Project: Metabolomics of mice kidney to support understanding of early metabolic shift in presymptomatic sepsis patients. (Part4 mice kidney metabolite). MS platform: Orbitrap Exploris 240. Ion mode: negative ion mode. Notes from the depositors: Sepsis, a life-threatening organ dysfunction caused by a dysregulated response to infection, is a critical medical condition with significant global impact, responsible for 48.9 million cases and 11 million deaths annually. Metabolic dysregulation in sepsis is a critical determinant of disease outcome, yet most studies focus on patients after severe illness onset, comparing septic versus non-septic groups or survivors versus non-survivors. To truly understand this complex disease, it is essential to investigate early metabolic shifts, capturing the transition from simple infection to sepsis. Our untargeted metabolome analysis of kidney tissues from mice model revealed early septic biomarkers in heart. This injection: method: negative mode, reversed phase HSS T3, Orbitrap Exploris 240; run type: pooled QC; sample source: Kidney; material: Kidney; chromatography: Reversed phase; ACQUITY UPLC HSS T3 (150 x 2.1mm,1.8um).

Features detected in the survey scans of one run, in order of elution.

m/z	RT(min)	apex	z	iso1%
521.181	6.58	2.3e5	-	-
366.180	6.58	1.3e5	-	-
403.162	6.58	7.6e4	-	-
629.424	6.58	5.8e4	-	-
375.171	6.59	2.6e5	-	-
531.209	6.59	2.2e5	-	-
574.383	6.59	2.2e5	-	-
729.383	6.59	2.1e5	-	-
548.200	6.59	1.7e5	-	-
485.204	6.59	1.3e5	1	41
422.193	6.59	1.1e5	-	-
84.991	6.59	6.4e4	-	-
576.239	6.60	4.0e5	-	-
343.096	6.60	3.4e5	-	-
311.159	6.60	3.1e5	-	-
368.036	6.60	2.1e5	1	35
372.099	6.60	1.6e5	-	-
415.220	6.60	1.6e5	-	-
333.068	6.60	1.4e5	-	-
379.146	6.60	1.4e5	-	-
342.088	6.60	1.4e5	-	-
601.394	6.60	1.2e5	-	-
384.099	6.60	1.2e5	-	-
345.096	6.60	1.2e5	-	-
244.169	6.60	1.1e5	-	-
279.148	6.60	1.1e5	-	-
386.099	6.60	1.0e5	-	-
431.215	6.60	8.6e4	-	-
359.140	6.60	8.5e4	-	-
401.071	6.60	8.2e4	-	-
406.198	6.60	7.0e4	-	-
411.084	6.60	6.9e4	-	-
358.120	6.60	6.8e4	-	-
328.149	6.60	6.5e4	-	-
643.291	6.60	6.0e4	-	-
199.182	6.60	5.7e4	-	-
403.220	6.60	5.6e4	-	-
475.177	6.61	4.2e5	-	-
390.224	6.61	3.7e5	-	-
416.194	6.61	3.4e5	-	-
344.219	6.61	2.3e5	-	-
414.186	6.61	2.2e5	-	-
578.356	6.61	2.1e5	-	-
413.204	6.61	1.4e5	-	-
445.230	6.61	1.3e5	-	-
547.768	6.61	1.3e5	-	-
334.177	6.61	1.2e5	-	-
631.404	6.61	1.1e5	-	-
380.182	6.61	1.1e5	-	-
366.146	6.61	1.0e5	-	-
400.170	6.61	9.7e4	-	-
370.153	6.61	9.2e4	-	-
272.161	6.61	7.4e4	-	-
448.170	6.61	7.1e4	-	-
453.212	6.61	6.3e4	-	-
645.420	6.61	6.1e4	-	-
714.880	6.62	3.5e5	2	81
444.226	6.62	2.6e5	-	-
725.316	6.62	2.3e5	2	82
454.167	6.62	1.8e5	-	-
387.225	6.62	1.4e5	-	-
423.202	6.62	1.3e5	-	-
517.195	6.62	1.2e5	-	-
846.752	6.62	1.0e5	3	99
615.409	6.62	1.0e5	-	-
710.855	6.62	8.8e4	-	-
805.381	6.62	7.6e4	-	-
669.431	6.63	3.9e5	1	33
203.092	6.63	3.3e5	-	-
74.025	6.63	2.8e5	-	-
189.113	6.63	2.2e5	-	-
564.303	6.63	1.6e5	-	-
501.218	6.63	1.5e5	-	-
417.235	6.63	1.3e5	-	-
601.321	6.63	9.6e4	-	-
929.422	6.63	9.5e4	-	-
728.349	6.63	9.3e4	-	-
409.203	6.63	9.2e4	-	-
572.235	6.63	7.9e4	-	-
157.087	6.63	6.5e4	-	-
439.179	6.63	6.0e4	-	-
437.217	6.63	5.9e4	-	-
485.223	6.64	4.1e5	1	21
783.424	6.64	3.9e5	1	40
732.426	6.64	3.8e5	1	40
715.436	6.64	2.9e5	1	48
407.206	6.64	2.6e5	-	-
421.137	6.64	2.4e5	-	-
489.124	6.64	2.3e5	-	-
375.131	6.64	2.1e5	-	-
373.123	6.64	2.0e5	-	-
411.108	6.64	2.0e5	-	-
357.214	6.64	2.0e5	-	-
949.397	6.64	1.7e5	2	99
336.989	6.64	1.7e5	-	-
222.081	6.64	1.7e5	-	-
371.230	6.64	1.6e5	-	-
728.414	6.64	1.6e5	-	-
858.383	6.64	1.5e5	-	-
434.226	6.64	1.3e5	-	-
421.209	6.64	1.3e5	-	-
429.236	6.64	1.3e5	1	20
291.991	6.64	1.1e5	-	-
827.393	6.64	1.1e5	2	71
515.233	6.64	1.1e5	-	-
344.165	6.64	1.1e5	-	-
229.119	6.64	9.6e4	-	-
916.452	6.64	9.0e4	2	105
512.229	6.64	8.5e4	-	-
446.158	6.64	8.1e4	-	-
459.246	6.64	6.8e4	-	-
851.757	6.64	5.7e4	-	-
474.171	6.65	2.5e5	-	-
326.209	6.65	2.4e5	-	-
430.181	6.65	1.8e5	-	-
159.066	6.65	1.6e5	-	-
396.154	6.65	1.4e5	-	-
360.178	6.65	1.4e5	-	-
545.276	6.65	1.4e5	-	-
905.881	6.65	1.2e5	1	67
471.207	6.65	1.1e5	-	-
590.244	6.65	1.0e5	-	-
522.256	6.65	6.9e4	-	-
393.190	6.65	6.8e4	-	-
368.142	6.65	5.4e4	-	-
904.959	6.66	3.0e5	2	100
404.193	6.66	2.6e5	-	-
328.224	6.66	2.5e5	-	-
314.209	6.66	2.4e5	1	17
360.214	6.66	2.4e5	1	18
350.185	6.66	1.9e5	-	-
357.178	6.66	1.8e5	-	-
428.202	6.66	1.7e5	-	-
494.223	6.66	1.7e5	-	-
241.119	6.66	1.6e5	-	-
279.084	6.66	1.5e5	-	-
598.271	6.66	1.4e5	-	-
380.230	6.66	1.4e5	-	-
435.225	6.66	7.7e4	-	-
443.251	6.66	7.1e4	-	-
260.150	6.66	6.0e4	-	-
344.182	6.67	2.4e5	-	-
456.283	6.67	2.2e5	-	-
320.162	6.67	7.5e4	-	-
170.082	6.69	4.1e5	-	-
368.036	6.69	2.7e5	1	30
372.099	6.69	2.6e5	-	-
638.280	6.69	2.5e5	2	72
558.388	6.69	1.9e5	1	43
384.099	6.69	1.8e5	-	-
379.146	6.69	1.7e5	-	-
279.148	6.69	1.5e5	-	-
244.169	6.69	1.5e5	-	-
386.099	6.69	1.4e5	-	-
345.096	6.69	1.4e5	-	-
709.910	6.69	1.3e5	2	78
342.088	6.69	1.3e5	-	-
411.084	6.69	1.1e5	-	-
414.167	6.69	1.1e5	-	-
362.071	6.69	1.0e5	-	-
328.149	6.69	9.1e4	-	-
529.299	6.69	8.4e4	-	-
376.070	6.69	7.3e4	-	-
443.214	6.69	6.9e4	-	-
261.124	6.70	3.4e5	1	12
358.198	6.70	2.9e5	-	-
570.221	6.70	1.7e5	-	-
487.109	6.70	1.6e5	-	-
333.068	6.70	1.4e5	-	-
458.262	6.70	1.2e5	-	-
409.091	6.70	1.1e5	-	-
283.084	6.70	9.1e4	-	-
419.121	6.70	8.6e4	-	-
563.234	6.70	8.1e4	-	-
436.111	6.70	8.1e4	-	-
742.884	6.70	7.2e4	-	-
287.179	6.70	6.4e4	-	-
348.193	6.70	5.8e4	-	-
364.188	6.71	2.8e5	1	17
503.180	6.71	2.4e5	-	-
481.244	6.71	1.8e5	-	-
559.260	6.71	1.8e5	-	-
334.123	6.71	1.7e5	-	-
440.034	6.71	1.6e5	-	-
425.163	6.71	1.5e5	-	-
791.906	6.71	1.2e5	2	93
202.108	6.71	1.2e5	-	-
530.247	6.71	1.0e5	-	-
517.325	6.71	9.8e4	-	-
445.267	6.71	9.8e4	-	-
452.182	6.71	9.5e4	-	-
389.186	6.71	9.2e4	-	-
409.106	6.71	9.1e4	-	-
627.296	6.71	8.7e4	-	-
435.192	6.71	8.4e4	-	-
321.155	6.71	7.7e4	-	-
491.272	6.71	7.2e4	-	-
478.181	6.71	5.6e4	-	-
428.252	6.72	1.5e5	-	-
521.335	6.72	1.3e5	1	28
830.442	6.72	8.5e4	-	-
542.243	6.72	6.9e4	-	-
363.166	6.72	6.0e4	-	-
464.229	6.72	5.7e4	-	-
405.251	6.73	3.4e5	-	-
404.192	6.73	3.3e5	-	-
676.295	6.73	2.0e5	1	32
392.183	6.73	1.1e5	-	-
529.212	6.73	8.1e4	-	-
685.389	6.73	8.0e4	-	-
341.935	6.73	5.9e4	-	-
259.130	6.74	3.4e5	-	-
371.230	6.74	2.4e5	-	-
604.297	6.74	2.3e5	1	33
350.172	6.74	2.3e5	-	-
518.335	6.74	1.9e5	1	26
526.280	6.74	1.7e5	-	-
797.416	6.74	1.6e5	1	34
225.008	6.74	1.0e5	-	-
384.156	6.74	8.0e4	-	-
549.286	6.74	7.6e4	-	-
492.197	6.75	3.1e5	1	24
414.180	6.75	2.9e5	1	19
334.177	6.75	2.7e5	-	-
424.209	6.75	1.4e5	1	26
401.241	6.75	1.3e5	-	-
486.257	6.75	1.0e5	-	-
441.199	6.75	9.8e4	-	-
207.012	6.75	9.8e4	-	-
378.203	6.75	9.5e4	-	-
374.222	6.75	8.8e4	-	-
803.478	6.75	8.6e4	-	-
452.238	6.75	7.2e4	-	-
403.200	6.75	7.1e4	-	-
570.274	6.75	6.9e4	-	-
442.267	6.75	6.4e4	-	-
517.194	6.75	5.9e4	-	-
215.092	6.76	2.1e5	1	15
521.299	6.76	1.5e5	-	-
598.300	6.76	1.3e5	-	-
656.367	6.76	1.2e5	-	-
320.162	6.76	9.1e4	-	-
592.372	6.76	5.5e4	-	-
360.193	6.77	4.2e5	1	23
412.050	6.77	3.5e5	-	-
628.245	6.77	3.4e5	1	29
550.228	6.77	2.7e5	-	-
415.220	6.77	2.0e5	1	27
560.257	6.77	1.6e5	-	-
357.149	6.77	1.5e5	-	-
447.148	6.77	1.5e5	-	-
159.066	6.77	1.5e5	-	-
414.046	6.77	1.1e5	-	-
168.989	6.77	1.1e5	-	-
402.021	6.77	9.3e4	-	-
379.161	6.77	9.1e4	-	-
612.339	6.77	9.0e4	-	-
372.214	6.77	8.9e4	-	-
552.226	6.77	7.7e4	-	-
418.084	6.77	6.6e4	-	-
406.084	6.77	6.4e4	-	-
445.068	6.77	5.7e4	-	-
478.213	6.77	5.5e4	-	-
549.217	6.78	2.8e5	-	-
533.223	6.78	2.3e5	-	-
677.425	6.78	1.9e5	1	36
471.202	6.78	1.7e5	-	-
577.248	6.78	1.4e5	-	-
485.187	6.78	1.2e5	-	-
846.379	6.78	1.2e5	2	91
455.206	6.78	9.6e4	-	-
498.221	6.78	8.7e4	-	-
465.235	6.78	8.6e4	-	-
115.076	6.78	8.3e4	-	-
482.226	6.78	7.3e4	-	-
417.199	6.78	7.0e4	-	-
685.426	6.78	6.0e4	-	-
762.396	6.80	3.5e5	2	75
314.172	6.80	3.5e5	-	-
428.165	6.80	2.0e5	-	-
528.316	6.80	1.7e5	-	-
344.219	6.80	1.4e5	-	-
496.314	6.80	1.2e5	-	-
692.374	6.80	9.9e4	1	40
457.267	6.80	8.5e4	-	-
780.889	6.80	7.8e4	-	-
321.095	6.80	7.7e4	-	-
392.219	6.81	2.3e5	1	21
458.245	6.81	1.7e5	1	34
483.240	6.81	1.6e5	-	-
540.771	6.81	1.3e5	-	-
396.211	6.81	9.9e4	-	-
464.200	6.81	7.8e4	-	-
506.212	6.81	7.8e4	-	-
519.207	6.81	5.5e4	-	-
391.220	6.82	2.4e5	-	-
461.089	6.82	1.9e5	-	-
491.288	6.82	1.9e5	-	-
499.289	6.82	1.6e5	-	-
748.861	6.82	1.6e5	2	72
516.267	6.82	1.5e5	-	-
544.262	6.82	1.4e5	-	-
378.167	6.82	1.2e5	-	-
465.185	6.82	1.2e5	-	-
670.343	6.82	1.1e5	-	-
430.160	6.82	1.1e5	-	-
799.415	6.82	1.0e5	-	-
942.509	6.82	1.0e5	1	50
837.457	6.82	7.3e4	2	87
92.920	6.82	5.8e4	-	-
557.295	6.83	1.1e5	-	-
503.251	6.83	1.1e5	-	-
472.227	6.83	5.9e4	-	-
545.226	6.84	2.5e5	1	25
684.319	6.84	2.4e5	-	-
570.326	6.84	2.4e5	-	-
606.304	6.84	2.1e5	-	-
592.372	6.84	2.0e5	-	-
330.204	6.84	1.8e5	-	-
428.202	6.84	1.8e5	-	-
467.210	6.84	1.6e5	1	21
171.103	6.84	1.5e5	-	-
633.321	6.84	1.2e5	-	-
709.397	6.84	1.2e5	-	-
439.235	6.84	1.0e5	-	-
431.233	6.84	9.8e4	-	-
594.330	6.84	9.5e4	-	-
494.230	6.84	8.6e4	-	-
236.979	6.84	8.0e4	-	-
579.292	6.84	7.0e4	-	-
477.239	6.84	7.0e4	-	-
670.301	6.84	6.9e4	-	-
657.308	6.84	6.4e4	-	-
377.041	6.84	6.3e4	-	-
412.049	6.85	4.2e5	1	18
300.193	6.85	3.8e5	-	-
391.149	6.85	2.9e5	1	20
421.223	6.85	2.8e5	-	-
663.409	6.85	2.1e5	-	-
377.081	6.85	2.0e5	1	19
345.143	6.85	2.0e5	1	19
385.246	6.85	1.9e5	1	20
204.070	6.85	1.7e5	-	-
431.251	6.85	1.7e5	-	-
406.084	6.85	1.6e5	1	24
529.249	6.85	1.6e5	-	-
964.512	6.85	1.4e5	2	87
578.356	6.85	1.4e5	-	-
448.242	6.85	1.4e5	1	29
230.140	6.85	1.2e5	-	-
646.349	6.85	1.2e5	2	88
654.236	6.85	1.0e5	1	41
644.208	6.85	9.9e4	-	-
313.132	6.85	9.7e4	-	-
464.232	6.85	9.4e4	-	-
543.316	6.85	8.3e4	-	-
387.225	6.85	8.2e4	-	-
440.219	6.85	8.0e4	-	-
693.420	6.85	7.8e4	-	-
423.219	6.85	7.8e4	-	-
418.084	6.85	7.4e4	-	-
428.251	6.85	7.3e4	-	-
445.068	6.85	7.0e4	-	-
367.052	6.85	6.7e4	-	-
247.119	6.85	6.3e4	-	-
420.083	6.85	6.1e4	-	-
563.194	6.85	5.7e4	-	-
415.256	6.86	2.4e5	1	18
474.239	6.86	2.3e5	-	-
401.240	6.86	2.1e5	-	-
542.244	6.86	1.5e5	-	-
357.948	6.86	1.2e5	-	-
311.943	6.86	1.2e5	-	-
413.131	6.86	1.1e5	-	-
372.214	6.86	1.1e5	-	-
402.020	6.86	1.1e5	-	-
679.404	6.86	8.8e4	-	-
491.248	6.86	6.0e4	-	-
748.462	6.87	3.7e5	1	41
529.281	6.87	2.9e5	1	34
429.235	6.87	1.7e5	-	-
462.186	6.87	1.7e5	-	-
348.193	6.87	1.6e5	-	-
591.792	6.87	1.3e5	2	59
394.198	6.87	1.3e5	-	-
131.071	6.87	1.2e5	-	-
384.170	6.87	1.2e5	-	-
340.224	6.87	1.1e5	-	-
614.302	6.87	6.9e4	-	-
588.342	6.87	6.7e4	1	51
584.237	6.88	3.9e5	1	31
443.251	6.88	2.6e5	1	25
172.098	6.88	2.0e5	-	-
514.325	6.88	1.6e5	-	-
171.066	6.88	7.9e4	-	-
525.254	6.88	7.0e4	-	-
678.311	6.88	6.3e4	-	-
102.934	6.88	5.9e4	-	-
357.214	6.89	3.4e5	1	19
371.230	6.89	2.3e5	-	-
